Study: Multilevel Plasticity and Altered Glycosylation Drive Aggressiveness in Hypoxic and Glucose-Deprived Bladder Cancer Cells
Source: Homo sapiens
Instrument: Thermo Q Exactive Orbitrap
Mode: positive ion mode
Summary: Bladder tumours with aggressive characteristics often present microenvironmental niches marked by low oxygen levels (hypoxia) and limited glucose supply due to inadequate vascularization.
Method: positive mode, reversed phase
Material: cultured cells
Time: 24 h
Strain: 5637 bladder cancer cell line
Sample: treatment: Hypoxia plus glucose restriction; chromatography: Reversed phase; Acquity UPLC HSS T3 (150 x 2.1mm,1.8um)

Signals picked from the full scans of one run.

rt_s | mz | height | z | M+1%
117 | 116.0021 | 5.7e4 | - | -
118 | 710.0763 | 2.7e5 | - | -
118 | 206.1175 | 1.2e5 | - | -
118 | 131.0858 | 9.3e4 | - | -
119 | 621.3180 | 2.4e5 | - | -
119 | 621.4430 | 1.5e5 | - | -
119 | 621.5687 | 1.4e5 | - | -
119 | 110.0236 | 1.1e5 | - | -
119 | 114.9613 | 1.1e5 | - | -
119 | 179.1431 | 7.3e4 | - | -
119 | 183.1380 | 7.1e4 | - | -
120 | 121.1014 | 2.9e5 | - | -
120 | 185.1175 | 1.4e5 | - | -
120 | 180.9600 | 8.3e4 | - | -
120 | 130.0434 | 7.5e4 | - | -
120 | 134.0967 | 7.5e4 | - | -
120 | 164.1151 | 6.5e4 | - | -
122 | 109.0227 | 2.9e5 | - | -
122 | 90.0090 | 2.7e5 | - | -
122 | 136.0166 | 2.0e5 | - | -
122 | 431.2265 | 1.5e5 | - | -
122 | 706.0819 | 9.7e4 | - | -
123 | 135.9789 | 2.5e5 | - | -
123 | 113.9313 | 1.9e5 | - | -
123 | 148.1120 | 1.5e5 | - | -
123 | 110.0604 | 9.8e4 | - | -
123 | 179.0719 | 7.4e4 | - | -
124 | 99.5128 | 7.8e4 | - | -
124 | 224.0760 | 7.1e4 | - | -
124 | 143.0453 | 6.7e4 | - | -
124 | 114.0956 | 5.9e4 | - | -
125 | 241.0835 | 8.3e4 | - | -
127 | 149.0962 | 2.4e5 | - | -
127 | 344.2276 | 1.5e5 | - | -
127 | 224.9273 | 6.1e4 | - | -
128 | 136.0385 | 1.2e5 | - | -
128 | 136.0053 | 1.1e5 | - | -
128 | 113.9770 | 1.0e5 | - | -
128 | 149.9404 | 8.3e4 | - | -
128 | 113.9514 | 8.0e4 | - | -
129 | 72.9378 | 2.4e5 | - | -
129 | 107.0734 | 9.3e4 | - | -
129 | 127.0469 | 8.5e4 | - | -
129 | 237.1158 | 7.1e4 | - | -
129 | 126.0242 | 6.7e4 | - | -
130 | 123.0807 | 3.4e5 | - | -
130 | 136.0125 | 2.0e5 | - | -
130 | 113.9577 | 1.7e5 | - | -
130 | 113.9674 | 1.5e5 | - | -
130 | 144.1747 | 1.0e5 | - | -
130 | 170.1539 | 6.7e4 | - | -
130 | 129.0201 | 6.3e4 | - | -
132 | 150.1277 | 2.1e5 | - | -
132 | 139.0753 | 1.2e5 | - | -
132 | 318.8862 | 6.4e4 | - | -
132 | 258.0647 | 6.1e4 | - | -
133 | 245.1358 | 2.5e5 | - | -
133 | 136.0171 | 2.1e5 | - | -
133 | 388.2538 | 1.8e5 | - | -
133 | 138.0912 | 1.2e5 | - | -
133 | 165.0509 | 9.8e4 | - | -
133 | 232.9284 | 9.7e4 | - | -
133 | 218.9842 | 8.3e4 | - | -
133 | 124.0760 | 8.0e4 | - | -
133 | 114.1242 | 7.8e4 | - | -
133 | 215.1641 | 7.6e4 | - | -
133 | 379.0836 | 6.7e4 | - | -
133 | 109.0764 | 6.5e4 | - | -
134 | 223.0937 | 2.6e5 | - | -
134 | 218.1387 | 2.0e5 | - | -
134 | 184.1050 | 1.3e5 | - | -
134 | 610.1831 | 9.9e4 | - | -
134 | 142.0037 | 6.5e4 | - | -
134 | 149.9528 | 5.8e4 | - | -
135 | 90.0090 | 3.0e5 | - | -
135 | 113.9963 | 1.9e5 | - | -
135 | 239.0678 | 1.7e5 | - | -
135 | 74.5313 | 8.6e4 | - | -
135 | 149.0598 | 6.8e4 | - | -
135 | 98.5386 | 6.6e4 | - | -
135 | 125.9807 | 5.7e4 | - | -
137 | 136.0640 | 2.4e5 | - | -
137 | 160.0684 | 7.6e4 | - | -
137 | 158.0124 | 7.1e4 | - | -
138 | 137.0961 | 2.0e5 | - | -
138 | 105.0703 | 1.8e5 | - | -
138 | 154.9965 | 9.9e4 | - | -
138 | 131.9670 | 8.1e4 | - | -
138 | 181.1587 | 7.9e4 | - | -
138 | 117.9598 | 7.6e4 | - | -
138 | 512.4755 | 7.3e4 | - | -
138 | 193.1588 | 5.6e4 | - | -
139 | 162.1276 | 7.5e4 | - | -
139 | 101.0965 | 6.4e4 | - | -
140 | 219.1127 | 1.2e5 | - | -
140 | 98.5156 | 8.5e4 | - | -
140 | 171.0917 | 7.6e4 | - | -
140 | 143.0453 | 7.4e4 | - | -
140 | 101.0795 | 6.7e4 | - | -
142 | 102.5360 | 3.4e5 | - | -
142 | 90.0089 | 2.7e5 | - | -
142 | 149.1172 | 7.5e4 | - | -
142 | 347.8174 | 7.4e4 | - | -
142 | 159.1166 | 6.6e4 | - | -
143 | 172.1120 | 2.9e5 | - | -
143 | 117.0912 | 1.5e5 | - | -
143 | 199.1516 | 1.5e5 | - | -
144 | 74.0329 | 7.1e4 | - | -
145 | 251.1253 | 2.3e5 | - | -
145 | 139.1229 | 2.1e5 | - | -
145 | 303.0059 | 1.8e5 | - | -
145 | 166.9907 | 7.4e4 | - | -
145 | 154.1227 | 7.1e4 | - | -
145 | 134.0966 | 6.9e4 | - | -
145 | 105.0339 | 6.4e4 | - | -
147 | 136.0300 | 1.8e5 | - | -
147 | 113.9714 | 1.4e5 | - | -
147 | 229.1435 | 1.0e5 | - | -
147 | 185.1175 | 7.0e4 | - | -
148 | 74.5313 | 8.4e4 | - | -
148 | 126.0240 | 7.1e4 | - | -
149 | 169.0859 | 1.9e5 | - | -
149 | 103.0168 | 1.0e5 | - | -
150 | 129.0539 | 7.8e4 | - | -
150 | 103.0951 | 7.1e4 | - | -
150 | 165.0511 | 6.8e4 | - | -
150 | 149.0598 | 6.4e4 | - | -
150 | 110.0510 | 6.1e4 | - | -
152 | 170.1176 | 2.5e5 | - | -
152 | 223.1540 | 1.9e5 | - | -
152 | 237.1698 | 1.3e5 | - | -
152 | 115.9682 | 6.2e4 | - | -
153 | 113.9681 | 1.5e5 | - | -
153 | 127.9825 | 7.4e4 | - | -
153 | 170.1540 | 6.8e4 | - | -
153 | 188.1433 | 6.0e4 | - | -
154 | 206.1175 | 8.3e4 | - | -
154 | 281.1650 | 8.2e4 | - | -
154 | 242.0347 | 8.1e4 | - | -
154 | 149.0172 | 5.7e4 | - | -
155 | 136.0162 | 2.2e5 | - | -
155 | 126.0915 | 1.4e5 | - | -
155 | 195.1018 | 1.2e5 | - | -
155 | 127.0470 | 8.3e4 | - | -
157 | 113.9316 | 2.0e5 | - | -
157 | 122.0603 | 1.8e5 | - | -
157 | 347.0323 | 1.5e5 | - | -
157 | 184.9857 | 7.9e4 | - | -
157 | 190.0498 | 7.4e4 | - | -
157 | 281.0943 | 7.0e4 | - | -
157 | 379.0834 | 6.2e4 | - | -
158 | 90.0090 | 3.0e5 | - | -
158 | 159.1168 | 6.8e4 | - | -
158 | 90.0749 | 6.8e4 | - | -
159 | 135.9792 | 2.5e5 | - | -
159 | 109.0652 | 2.1e5 | - | -
159 | 197.1173 | 9.1e4 | - | -
159 | 143.0454 | 9.1e4 | - | -
159 | 125.9912 | 6.9e4 | - | -
159 | 114.0591 | 6.5e4 | - | -
159 | 149.0296 | 6.5e4 | - | -
159 | 193.1588 | 6.4e4 | - | -
160 | 90.0073 | 1.4e5 | - | -
160 | 154.9387 | 1.2e5 | - | -
160 | 216.1230 | 9.3e4 | - | -
160 | 125.9488 | 7.3e4 | - | -
160 | 182.9190 | 6.7e4 | - | -
162 | 182.1904 | 2.1e5 | - | -
162 | 246.1700 | 1.0e5 | - | -
162 | 149.9405 | 6.6e4 | - | -
162 | 160.0549 | 5.7e4 | - | -
163 | 270.0422 | 1.9e5 | - | -
163 | 181.0860 | 1.5e5 | - | -
163 | 193.1223 | 1.3e5 | - | -
163 | 143.0452 | 8.6e4 | - | -
163 | 99.5129 | 8.1e4 | - | -
163 | 175.1117 | 7.3e4 | - | -
163 | 105.0339 | 7.1e4 | - | -
163 | 128.5140 | 6.1e4 | - | -
164 | 155.0022 | 1.3e5 | - | -
164 | 199.0968 | 1.1e5 | - | -
164 | 512.4755 | 1.1e5 | - | -
164 | 143.0334 | 9.1e4 | - | -
164 | 168.1244 | 9.0e4 | - | -
165 | 136.0640 | 2.5e5 | - | -
165 | 256.0628 | 1.6e5 | - | -
165 | 176.0318 | 1.0e5 | - | -
165 | 195.1743 | 7.6e4 | - | -
165 | 329.9329 | 7.4e4 | - | -
165 | 183.0511 | 7.3e4 | - | -
165 | 114.1242 | 6.4e4 | - | -
165 | 204.0447 | 6.2e4 | - | -
167 | 172.1332 | 2.3e5 | - | -
167 | 194.1150 | 1.8e5 | - | -
167 | 258.0648 | 9.7e4 | - | -
167 | 289.9268 | 6.8e4 | - | -
167 | 232.9674 | 5.6e4 | - | -
168 | 153.1386 | 2.4e5 | - | -
168 | 190.9793 | 8.3e4 | - | -
168 | 280.9930 | 6.8e4 | - | -
